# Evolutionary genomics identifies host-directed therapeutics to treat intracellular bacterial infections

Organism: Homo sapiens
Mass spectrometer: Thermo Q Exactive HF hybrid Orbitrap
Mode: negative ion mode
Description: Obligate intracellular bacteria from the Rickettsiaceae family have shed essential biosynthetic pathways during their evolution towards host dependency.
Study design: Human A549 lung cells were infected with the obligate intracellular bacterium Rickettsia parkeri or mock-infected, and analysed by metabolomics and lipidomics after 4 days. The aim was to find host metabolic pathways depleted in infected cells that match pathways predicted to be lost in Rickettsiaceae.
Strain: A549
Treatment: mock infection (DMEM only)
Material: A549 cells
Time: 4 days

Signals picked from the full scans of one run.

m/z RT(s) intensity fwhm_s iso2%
1565.0565 276 2.2e5 3 -
508.3748 276 2.2e5 15 -
1462.0116 276 2.1e5 4 -
304.2363 277 3.0e5 14 -
295.2277 277 2.5e5 7 -
1548.0731 277 1.1e6 4 51
1515.0852 277 5.1e5 2 46
674.5135 277 5.0e5 4 -
735.5671 278 1.2e6 3 -
654.2523 278 3.6e5 3 -
873.4615 278 3.5e5 6 -
1179.7395 278 3.1e5 3 -
365.3423 278 2.3e5 8 -
695.4668 278 5.0e5 5 -
796.5160 278 4.6e5 4 -
647.4575 278 4.0e5 10 -
897.5512 278 1.7e6 7 -
721.5511 278 7.0e5 4 -
417.3375 278 5.2e5 4 -
835.5469 278 3.5e5 5 -
768.5199 278 3.2e5 2 -
271.2283 278 2.4e5 4 -
739.5421 279 7.2e5 4 -
561.4195 279 2.2e5 3 -
1478.0483 279 6.2e5 8 -
819.5411 280 1.3e6 4 -
700.5296 280 3.6e5 4 -
738.5100 280 2.7e5 3 -
763.5759 280 2.4e5 2 -
898.5550 280 9.5e5 8 -
327.2330 280 3.0e5 46 -
439.3068 280 1.8e5 3 -
688.4929 281 9.3e5 9 -
1563.0470 281 9.2e5 4 -
761.5343 281 8.4e5 3 -
719.5079 281 8.3e5 4 -
1492.0591 281 8.1e5 4 -
849.5656 281 7.6e5 7 -
352.2130 281 3.7e5 20 -
1453.0301 281 3.4e5 3 -
287.9942 281 3.1e5 18 -
860.6360 281 2.7e5 3 -
1468.0467 281 2.5e5 3 -
746.5190 281 1.4e6 3 -
505.3972 282 2.8e5 4 -
863.5484 282 8.9e5 3 -
859.0789 282 2.9e5 2 -
1589.0613 282 1.1e6 4 -
566.4795 282 6.0e5 4 -
721.4832 282 3.9e5 7 -
269.2487 282 2.3e5 3 -
760.4932 283 6.9e5 3 -
445.3538 283 4.3e5 9 -
552.4639 283 4.1e5 3 -
465.3268 283 3.9e5 13 -
451.3101 283 3.0e5 3 -
838.5625 283 1.6e6 7 22
730.5515 283 6.2e5 3 -
493.3595 283 5.4e5 10 -
269.2123 283 4.8e5 18 -
744.5200 283 4.0e5 9 -
769.3605 283 2.6e5 5 -
301.7864 284 9.7e5 3 -
484.3056 284 6.4e5 3 -
673.5280 284 5.0e5 3 -
378.2759 284 3.5e5 24 -
338.1975 284 3.0e5 8 -
855.2944 284 2.5e5 2 -
660.4619 284 1.0e6 5 -
885.0683 284 3.5e5 5 -
280.2362 284 2.0e5 6 -
802.3087 285 1.6e6 4 -
742.3051 285 6.0e5 4 -
612.3949 285 1.9e5 4 -
267.2328 285 1.9e5 3 -
301.7951 285 9.8e5 3 -
728.2895 285 8.9e5 3 -
854.2910 285 6.6e5 8 -
673.4185 285 2.4e5 5 -
734.4988 285 6.1e5 4 -
789.5933 285 2.9e5 3 -
256.0830 285 2.1e5 7 -
714.5084 286 1.1e6 4 -
1518.0759 286 9.9e5 3 40
782.3731 286 7.7e5 6 -
803.3111 286 7.4e5 4 -
1565.0633 286 4.9e5 4 -
766.3413 286 4.6e5 5 -
746.4985 286 3.8e5 3 -
416.0221 286 3.2e5 4 -
726.3108 286 1.0e6 3 -
768.3572 286 7.5e5 6 -
1504.0591 286 5.7e5 3 57
287.9943 286 2.9e5 3 -
304.2362 286 2.4e5 4 -
710.4774 287 8.6e5 4 -
787.5504 287 7.9e5 4 -
780.3566 287 4.9e5 4 -
1591.0793 287 4.1e5 8 -
709.2961 287 3.1e5 3 -
827.5723 287 2.7e5 2 -
301.7933 287 1.4e6 7 -
712.2946 287 1.0e6 3 -
847.5349 287 8.4e5 3 -
697.4821 287 3.8e5 21 -
1490.0442 288 7.1e5 7 -
736.5146 288 4.9e5 2 -
875.5586 288 4.0e5 6 -
664.2731 288 3.8e5 3 -
865.5637 288 3.5e5 3 -
295.2280 288 2.7e5 4 -
488.3595 288 2.6e5 3 -
750.5291 288 9.4e5 4 -
465.3320 288 2.8e5 4 -
1558.0230 289 4.2e5 2 -
798.3677 289 4.0e5 7 -
782.4972 289 3.2e5 4 -
688.4869 289 3.1e5 4 -
1522.0327 289 7.0e5 4 55
862.5051 289 3.2e5 8 -
327.2329 289 2.1e5 3 -
967.5544 289 3.4e5 10 -
416.3101 289 2.5e5 8 -
223.0279 290 7.2e5 4 -
1491.0462 290 5.8e5 7 -
878.2168 290 4.6e5 3 -
885.0537 290 4.5e5 4 -
985.4765 290 4.5e5 4 -
761.5819 290 6.2e5 4 -
221.3955 291 1.5e6 6 -
221.6393 291 9.6e5 6 -
849.5665 291 8.7e5 7 -
221.6462 291 8.0e5 6 -
887.0231 291 3.8e5 5 -
239.0594 291 5.0e5 4 -
679.5529 291 3.1e5 21 -
339.1999 292 4.2e5 18 -
722.5357 292 4.1e5 4 -
1079.2842 292 3.2e5 3 -
221.1543 292 3.0e5 21 -
338.1975 292 2.7e5 13 -
241.2171 292 2.5e5 4 -
596.4724 293 6.2e5 4 -
764.3615 293 3.8e5 3 -
292.1919 293 3.2e5 18 -
365.3559 293 2.8e5 3 -
295.2276 293 2.5e5 11 -
659.4672 293 2.4e5 4 -
813.5405 293 4.6e5 5 -
672.4699 293 2.3e5 6 -
1572.0466 294 3.9e5 3 -
597.4758 294 2.8e5 4 -
754.3403 294 2.8e5 4 -
740.5233 294 2.6e5 10 -
612.3946 294 2.3e5 4 -
1544.0847 294 2.0e5 6 -
1509.0383 294 6.5e5 4 53
389.2911 294 4.9e5 13 -
674.3344 294 4.6e5 4 -
1535.0525 294 3.8e5 5 -
434.3086 294 3.7e5 3 -
1567.0761 294 2.5e5 4 -
327.2330 294 2.2e5 13 -
673.4803 294 1.9e5 4 -
756.3217 295 5.3e5 3 -
740.3266 295 3.1e5 4 -
419.3199 295 2.9e5 14 -
754.2977 295 2.8e5 4 -
554.4794 295 2.6e5 3 -
673.4188 295 2.4e5 8 -
383.1749 295 2.0e5 7 -
359.1534 295 1.8e5 10 -
797.5440 295 9.1e5 13 -
1522.0351 295 8.2e5 4 42
1516.0585 295 6.0e5 10 -
770.3362 295 4.6e5 3 -
782.4968 295 4.3e5 6 -
764.5315 295 3.4e5 4 -
403.3067 295 3.1e5 7 -
316.1041 295 2.1e5 9 -
816.5686 296 1.1e6 14 -
1548.0497 296 6.1e5 4 61
851.5667 296 4.0e5 8 -
645.4510 296 3.5e5 7 -
746.5353 296 3.4e5 5 -
1543.0786 296 3.1e5 7 -
732.5200 297 2.3e5 4 -
1082.6854 297 1.1e6 4 24
1068.6690 297 3.7e5 4 -
854.2912 297 3.5e5 3 -
813.5662 298 6.6e5 3 -
1542.0730 298 3.8e5 10 -
748.5525 298 6.6e5 3 -
726.3103 298 2.4e5 2 -
1505.0619 298 2.4e5 2 -
738.3094 298 2.4e5 3 -
625.5059 298 2.2e5 3 -
744.4976 299 3.7e5 4 -
508.3766 299 3.1e5 10 -
508.3497 299 2.4e5 6 -
751.5400 299 1.9e5 3 -
842.5836 299 3.7e5 8 -
808.5125 299 3.6e5 4 -
694.5053 299 3.3e5 4 -
714.5021 300 3.7e5 8 -
745.5020 300 3.2e5 4 -
267.2330 300 2.1e5 11 -
631.4718 300 2.0e5 4 -
1489.0982 301 1.0e6 3 50
651.5213 301 3.4e5 6 -
724.4951 301 3.0e5 3 -
287.9942 301 2.2e5 9 -
1518.1311 301 3.6e5 4 -
732.4841 301 2.3e5 12 -
280.2363 301 2.3e5 8 -
734.5351 302 8.1e5 10 -
798.5295 302 7.8e5 4 -
901.5741 302 7.8e5 7 -
1503.1098 302 3.0e5 2 -
1446.6142 302 3.0e5 3 -
868.4944 302 2.5e5 2 -
897.5860 302 2.2e5 4 -
851.5813 302 7.1e5 5 -
1463.0822 302 6.2e5 5 -
1457.6438 302 4.4e5 3 -
439.3067 302 3.4e5 5 -
618.2876 303 4.6e5 4 -
764.5152 303 3.7e5 4 -
761.2016 303 3.5e5 3 -
735.5387 303 3.2e5 10 -
304.2362 303 2.6e5 12 -
1504.1187 304 3.1e5 4 -
694.4824 304 8.6e5 4 -
843.5871 304 4.6e5 4 -
1517.1269 304 4.5e5 5 -
1590.1338 304 3.3e5 4 -
829.5714 304 2.9e5 6 -
387.2749 305 2.2e5 2 -
772.5493 305 2.0e5 8 -
866.5861 306 4.2e5 4 -
797.5464 306 7.2e5 3 -
298.1299 306 5.1e5 2 -
507.3760 311 9.7e5 3 -
1510.0966 312 9.8e5 3 -
723.4995 312 5.0e5 3 -
379.3582 313 8.5e5 3 -
415.3066 313 9.0e5 6 -
888.4882 314 1.7e6 5 -
887.1516 314 6.0e5 5 -
880.2054 314 8.2e5 4 -
895.0227 314 7.3e5 5 -
682.2838 316 1.5e6 3 -
551.4799 316 1.4e6 3 -
508.4735 316 1.1e6 3 -
888.6510 316 1.0e6 5 -
889.0240 316 6.0e5 2 -
571.4697 316 1.1e6 5 -
751.5893 316 6.2e5 4 -
685.2568 317 5.3e5 3 -
885.5513 317 1.3e6 5 -
830.3407 317 9.1e5 4 -
662.4777 318 1.3e6 4 -
297.1527 318 5.1e5 5 -
836.5441 319 1.4e6 3 -
311.1688 319 1.3e6 5 -
824.5461 319 1.1e6 3 -
759.5189 319 9.6e5 3 -
670.4830 319 8.7e5 5 -
849.5809 319 6.5e5 6 -
1531.1058 319 5.9e5 4 -
939.5985 319 5.6e5 5 -
794.5744 319 4.8e5 3 -
1534.1059 319 1.7e6 6 59
1505.0870 319 5.6e5 4 -
796.5515 320 7.9e5 5 -
861.5508 320 5.7e5 5 -
726.5118 320 3.8e5 4 -
1470.0541 320 3.0e5 2 -
764.5456 320 7.3e5 4 -
696.4982 320 6.3e5 4 -
744.5646 320 1.6e6 4 -
698.5581 320 7.3e5 3 -
598.4888 321 7.7e5 4 -
761.5539 321 6.4e5 4 -
864.5208 321 3.1e5 3 -
570.4666 321 1.1e6 4 43
848.5814 321 7.6e5 5 -
344.1354 321 4.1e5 29 -
808.3897 321 3.8e5 2 -
1521.0919 321 3.7e5 8 -
753.3215 321 2.5e5 3 -
577.4957 322 1.6e6 4 -
534.4892 322 1.2e6 4 -
796.3887 322 5.3e5 4 -
648.4829 322 5.0e5 3 -
784.5514 322 4.6e5 5 -
834.5677 322 4.4e5 4 -
313.0783 322 3.1e5 4 -
770.3372 322 6.0e5 3 -
756.3204 322 4.3e5 3 -
765.5496 322 2.0e5 2 -
255.2252 322 1.9e5 3 -
1574.1362 323 1.2e6 8 66
742.5393 323 1.0e6 11 -
708.4983 323 9.0e5 5 -
798.5665 323 7.8e5 6 -
1446.0528 323 6.6e5 4 -
810.4039 323 3.9e5 4 -
223.0279 323 3.7e5 5 -
953.2333 323 2.9e5 2 -
239.0594 323 2.5e5 3 -
338.1975 323 2.3e5 21 -
1560.1215 323 8.3e5 4 49
794.3735 323 3.2e5 4 -
256.0831 323 2.1e5 9 -
761.5846 324 3.8e5 4 -
775.5993 324 4.8e5 4 -
378.2759 324 3.1e5 10 -
419.3199 324 2.7e5 4 -
951.2376 324 2.5e5 2 -
788.1351 324 5.7e5 3 -
701.5116 324 5.0e5 5 -
1496.0705 324 4.5e5 4 -
692.3040 324 4.4e5 6 -
225.4023 324 2.5e5 4 -
225.3971 324 2.5e5 4 -
439.3067 324 2.4e5 9 -
734.5372 325 1.4e6 4 -
754.3413 325 9.3e5 4 -
874.5935 325 7.9e5 4 -
788.9385 325 4.9e5 5 -
847.5721 325 3.8e5 6 -
782.3763 325 2.6e5 6 -
806.5779 325 2.5e5 6 -
508.3502 325 2.2e5 18 -
740.3256 325 7.7e5 4 -
505.3973 325 3.0e5 4 -
737.3266 325 2.7e5 3 -
233.1544 325 2.6e5 24 -
705.5682 325 2.3e5 3 -
800.3190 325 2.3e5 4 -
1572.1200 326 8.6e5 5 -
1578.0948 326 7.5e5 4 57
1528.0578 326 5.9e5 4 58
1473.0736 326 4.4e5 8 -
1520.0877 326 3.6e5 10 -
292.1919 326 2.7e5 30 -
1505.0637 327 7.9e5 4 -
927.5992 327 4.4e5 7 -
567.5107 327 2.3e5 7 -
851.6030 327 1.1e6 4 -
417.3223 327 5.9e5 11 -
304.2364 327 2.6e5 10 -
836.5825 328 1.2e6 4 -
717.5184 328 6.0e5 4 -
1504.0606 328 5.0e5 4 -
297.1527 328 2.9e5 8 -
1524.0944 328 2.7e5 5 -
222.4028 328 2.3e5 13 -
851.5642 328 2.0e5 4 -
1522.0874 328 5.6e5 6 -
1472.0694 328 5.2e5 7 -
1498.0810 328 4.5e5 6 -
893.6083 328 4.1e5 12 -
1554.0770 328 3.6e5 6 52
222.3967 328 2.9e5 13 -
1474.0750 328 2.6e5 2 -
553.4954 328 2.3e5 6 -
222.6479 328 2.0e5 12 -
899.6036 328 4.3e5 5 -
450.3150 328 4.2e5 18 -
507.3758 329 9.2e5 23 -
570.5107 329 3.1e5 4 -
1550.1100 329 2.7e5 4 -
691.5024 329 2.6e5 5 -
792.3944 329 2.3e5 3 -
556.4952 329 2.1e5 3 -
310.2025 329 1.9e5 16 -
581.4992 330 7.3e5 5 -
733.5515 330 5.8e5 6 -
1523.0899 330 4.8e5 6 -
758.5548 330 2.8e5 4 -
578.4984 330 3.1e5 4 -
735.5182 330 2.6e5 12 -
1560.1271 330 2.2e5 3 -
786.3031 331 6.0e5 4 -
1481.0824 331 3.2e5 5 -
416.3101 331 3.0e5 18 -
876.6138 331 8.9e5 5 -
1512.0496 331 5.0e5 4 44
659.5037 331 2.9e5 11 -
1456.0731 331 2.7e5 7 -
800.3194 332 6.3e5 4 -
1480.0584 332 3.7e5 3 -
676.5282 332 2.6e5 4 -
535.4929 332 1.8e5 4 -
828.5293 332 1.8e5 2 -
703.5518 332 1.8e5 3 -
806.5840 332 9.7e5 5 -
862.5981 332 5.3e5 5 -
